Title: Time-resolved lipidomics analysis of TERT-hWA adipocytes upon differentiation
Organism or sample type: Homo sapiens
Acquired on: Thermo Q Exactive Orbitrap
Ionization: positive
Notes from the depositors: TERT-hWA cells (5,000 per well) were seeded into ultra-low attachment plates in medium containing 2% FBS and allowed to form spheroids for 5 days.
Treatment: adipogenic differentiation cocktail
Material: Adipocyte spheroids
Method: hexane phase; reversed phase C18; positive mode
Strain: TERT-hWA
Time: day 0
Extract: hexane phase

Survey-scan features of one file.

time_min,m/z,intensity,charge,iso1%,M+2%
1.52,364.2851,8.9e4,-,-,-
1.52,804.4906,4.0e4,-,-,-
1.52,382.8375,3.4e4,-,-,-
1.52,292.7908,2.7e4,-,-,-
1.52,326.8233,2.2e4,-,-,-
1.52,432.7253,2.2e4,-,-,-
1.57,337.2013,1.6e5,-,-,-
1.57,354.2279,1.6e5,-,-,-
1.57,290.2847,7.1e4,-,-,-
1.57,293.2107,3.8e4,-,-,-
1.57,366.8072,3.2e4,-,-,-
1.57,760.4633,3.1e4,-,-,-
1.57,390.7990,3.0e4,-,-,-
1.57,373.0698,2.0e4,-,-,-
1.61,265.2166,2.1e5,-,-,-
1.61,310.2744,1.3e5,-,-,-
1.61,378.3216,1.2e5,-,-,-
1.61,286.2745,7.6e4,-,-,-
1.61,428.3013,3.0e4,-,-,-
1.66,386.2329,2.0e5,-,-,-
1.66,284.8702,1.5e5,-,-,-
1.66,262.8882,1.4e5,-,-,-
1.66,251.2008,1.2e5,-,-,-
1.66,276.1194,4.8e4,-,-,-
1.66,305.2472,4.2e4,-,-,-
1.66,258.2431,4.1e4,-,-,-
1.66,392.7960,3.6e4,-,-,-
1.66,285.9642,2.9e4,-,-,-
1.66,462.1474,2.5e4,-,-,-
1.70,372.2172,2.3e5,-,-,-
1.70,358.1832,1.6e5,-,-,-
1.70,290.2329,7.1e4,-,-,-
1.70,551.3959,4.7e4,-,-,-
1.70,284.8378,4.0e4,-,-,-
1.70,480.7287,3.4e4,-,-,-
1.70,365.8158,2.9e4,-,-,-
1.70,264.8528,2.8e4,-,-,-
1.70,280.8905,2.8e4,-,-,-
1.70,476.7691,2.7e4,-,-,-
1.70,266.8500,2.7e4,-,-,-
1.70,290.1349,2.3e4,-,-,-
1.74,529.3827,5.8e4,2,86,-
1.74,408.7811,4.5e4,-,-,-
1.74,300.8224,2.9e4,-,-,-
1.79,485.3566,1.7e5,2,42,-
1.79,507.3699,1.0e5,2,47,-
1.79,908.6522,4.9e4,1,51,-
1.79,289.2164,4.8e4,-,-,-
1.79,334.2741,4.0e4,-,-,-
1.79,572.4379,3.0e4,-,-,-
1.79,426.8016,3.0e4,-,-,-
1.79,746.5269,2.6e4,-,-,-
1.79,315.2726,2.5e4,-,-,-
1.83,368.2927,1.4e5,-,-,-
1.83,492.3173,1.2e5,-,-,-
1.83,340.2612,1.0e5,-,-,-
1.83,464.2862,6.3e4,-,-,-
1.83,332.2585,4.2e4,-,-,-
1.83,528.4118,4.1e4,-,-,-
1.83,532.3850,3.8e4,-,-,-
1.83,430.3171,2.8e4,-,-,-
1.83,412.2698,2.7e4,-,-,-
1.83,426.7682,2.2e4,-,-,-
1.83,358.7809,2.0e4,-,-,-
1.88,352.2486,1.2e5,-,-,-
1.88,265.1439,1.1e5,-,-,-
1.88,310.2016,1.0e5,-,-,-
1.88,380.2800,9.3e4,-,-,-
1.88,864.6264,9.1e4,1,40,-
1.88,366.2642,8.4e4,-,-,-
1.88,366.2278,8.1e4,-,-,-
1.88,338.2324,7.1e4,-,-,-
1.88,484.3850,5.5e4,-,-,-
1.88,392.2651,5.2e4,-,-,-
1.88,702.5004,5.0e4,-,-,-
1.88,336.8518,3.4e4,-,-,-
1.88,285.0638,3.3e4,-,-,-
1.88,532.3517,2.9e4,-,-,-
1.88,294.8785,2.8e4,-,-,-
1.88,257.2114,2.7e4,-,-,-
1.88,296.8628,2.7e4,-,-,-
1.88,354.2642,2.7e4,-,-,-
1.88,266.1966,2.3e4,-,-,-
1.92,300.2900,2.1e5,1,25,-
1.92,255.2321,2.0e5,1,17,-
1.92,820.5999,1.9e5,1,43,-
1.92,281.1729,1.9e5,-,-,-
1.92,276.2173,1.2e5,-,-,-
1.92,399.1785,8.8e4,-,-,-
1.92,444.3097,8.7e4,-,-,-
1.92,336.1954,7.1e4,-,-,-
1.92,658.4745,6.8e4,1,43,-
1.92,404.8202,5.6e4,-,-,-
1.92,339.2532,4.9e4,-,-,-
1.92,440.3592,4.2e4,-,-,-
1.92,302.2693,3.4e4,-,-,-
1.92,360.2384,3.2e4,-,-,-
1.92,404.8394,3.0e4,-,-,-
1.92,436.7974,2.4e4,-,-,-
1.97,397.3040,6.2e4,-,-,-
